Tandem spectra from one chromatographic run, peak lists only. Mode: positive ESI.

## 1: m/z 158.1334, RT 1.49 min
       MZ         I
===================
  154.968       999

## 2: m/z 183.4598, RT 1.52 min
       MZ         I
===================
  162.995       999
  172.979       987
  154.968       720
  153.010       461
  163.996       373
  176.970       327
  173.980       310
  174.977       259

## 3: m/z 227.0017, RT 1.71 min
       MZ         I
===================
  158.965       999
  188.965        99
  176.970        28

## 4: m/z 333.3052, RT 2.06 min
       MZ         I
===================
  245.115       999
  246.118        86
  230.128        14
  274.118        13
  176.970        12
  300.097        11

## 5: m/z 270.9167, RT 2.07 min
       MZ         I
===================
  245.115       999
  166.566       666
  176.970       215

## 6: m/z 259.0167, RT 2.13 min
       MZ         I
===================
  244.107       999
  223.109       238
  213.088       154
  245.110       129
  212.081        93
  241.120        88
  184.085        86
  170.082        72
  211.109        70
  236.151        48

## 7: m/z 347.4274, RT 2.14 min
       MZ         I
===================
  259.130       999
  244.107       124
  288.133        65
  314.113        54
  174.075        44
  332.123        43
  317.136        36
  344.756        33
  245.110        27

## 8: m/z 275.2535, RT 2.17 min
       MZ         I
===================
  260.102       999
  259.130       815
  176.970       302
  227.104       271

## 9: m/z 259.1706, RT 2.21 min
       MZ         I
===================
  244.107       999
  223.109       199
  250.166       165
  257.249       161
  213.088       154
  176.970       122
  204.088       119
  202.181       118

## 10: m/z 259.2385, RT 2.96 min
       MZ         I
===================
  244.107       999
  223.109       198
  213.088       143
  202.181       116
  245.110        94
  212.080        90
  184.085        70
  211.109        68
  241.120        64
  170.082        61

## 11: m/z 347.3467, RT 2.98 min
       MZ         I
===================
  259.130       999
  275.125       220
  288.133       112
  260.134        69
  213.088        68
  174.075        60
  314.113        52
  317.136        50
  332.123        49
  344.756        44

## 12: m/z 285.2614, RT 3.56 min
       MZ         I
===================
  270.123       999
  204.088       882
  236.114       733
  186.077       626
  252.112       362
  176.970       241

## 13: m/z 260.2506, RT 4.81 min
       MZ         I
===================
  214.109       999
  160.098       278
  182.082       261
  224.093       222
  210.077       179
  186.077       176
  200.093       144
  212.093       139
  180.067       117
  152.072       106

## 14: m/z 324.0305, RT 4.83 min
       MZ         I
===================
  260.114       999
  210.077       121
  200.093       111
  261.118       100
  292.141        95
  242.104        91
  154.087        54
  215.112        48
  322.167        47
  214.109        45

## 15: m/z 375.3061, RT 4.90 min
       MZ         I
===================
  286.145       999
  260.114       885
  331.152       427
  265.120       332
  280.156       245
  176.970       229
  288.205       216
  294.157       211

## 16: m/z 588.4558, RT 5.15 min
       MZ         I
===================
  520.195       999
  552.222       946
  488.169       335
  553.225       303
  194.119       281
  188.093       248
  196.082       234
  521.199       229
  352.199       137
  570.232       132

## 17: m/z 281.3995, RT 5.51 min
       MZ         I
===================
  236.130       999
  224.093       241
  191.108       222
  279.135       207
  178.087       189
  160.098       164
  263.141       157
  176.970       145
  264.124       138
  245.130       133

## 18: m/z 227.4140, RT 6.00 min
       MZ         I
===================
  209.166       999
  210.169       147
  176.970        40

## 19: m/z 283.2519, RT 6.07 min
       MZ         I
===================
  177.113       999
  281.151       383
  264.125       256
  176.970       222
  239.150       196
  227.177       174

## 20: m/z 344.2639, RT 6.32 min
       MZ         I
===================
  327.203       999
  177.113       342
  328.207       158
  221.140       128
  239.150        76
  283.177        73
  293.151        38
  178.117        36
  172.115        36
  342.193        34

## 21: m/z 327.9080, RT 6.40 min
       MZ         I
===================
  326.198       999
  326.162       665
  176.970       318
  164.078       310
  326.234       289
  310.130       268
  280.155       263
  306.172       259

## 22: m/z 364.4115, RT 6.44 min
       MZ         I
===================
  362.198       999
  362.162       628
  349.141       451
  347.126       444
  182.107       378
  362.173       348
  347.162       287
  176.970       275
  362.235       272

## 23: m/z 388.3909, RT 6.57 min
       MZ         I
===================
  371.230       999
  177.113       351
  372.233       186
  221.140        87
  283.177        79
  327.203        60
  265.166        51
  178.117        42
  353.219        36
  296.151        34

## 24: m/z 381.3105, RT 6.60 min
       MZ         I
===================
  379.189       999
  379.152       893
  246.187       787
  363.157       753
  363.121       625
  365.136       583
  364.141       569
  365.125       551
  363.110       515
  347.115       512

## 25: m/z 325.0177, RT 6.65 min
       MZ         I
===================
  323.162       999
  310.154       668
  323.126       518
  266.164       485
  308.115       336
  307.130       331
  293.151       301
  305.115       258
  291.135       241
  176.970       231

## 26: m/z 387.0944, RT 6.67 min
       MZ         I
===================
  325.178       999
  368.136       290
  369.120       290
  385.199       267
  176.970       248
  385.162       247
  351.110       246

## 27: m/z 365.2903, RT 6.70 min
       MZ         I
===================
  363.157       999
  349.141       780
  363.194       586
  350.126       559
  347.126       477
  337.141       398
  335.126       378
  321.099       364
  349.130       359
  363.121       358

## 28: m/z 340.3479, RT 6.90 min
       MZ         I
===================
  322.251       999
  323.254       185
  209.166        51
  161.126        50
  170.131        42
  227.177        31
  324.258        13
  338.198        13

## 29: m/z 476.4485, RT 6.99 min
       MZ         I
===================
  459.283       999
  460.286       254
  372.288       153
  177.113       133
  423.131        77
  363.267        72
  369.120        69
  153.095        67
  396.167        67
  221.140        67

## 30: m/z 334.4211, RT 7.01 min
       MZ         I
===================
  167.102       999
  332.188       795
  319.131       578
  301.156       522
  332.224       463
  303.136       397
  319.119       394
  176.970       379
  228.088       378
  332.151       371

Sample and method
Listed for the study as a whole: Synechococcus, environmental samples
Mass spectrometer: solariX
Preparation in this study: Solid-phase extraction of DOM (PPL), LC-MS/MS in positive mode on a solariX instrument.
Method: positive mode MS2, solariX
Material: marine dissolved organic matter extract
Data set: DOM Interlab-LCMS 2021- Lab 023
MassIVE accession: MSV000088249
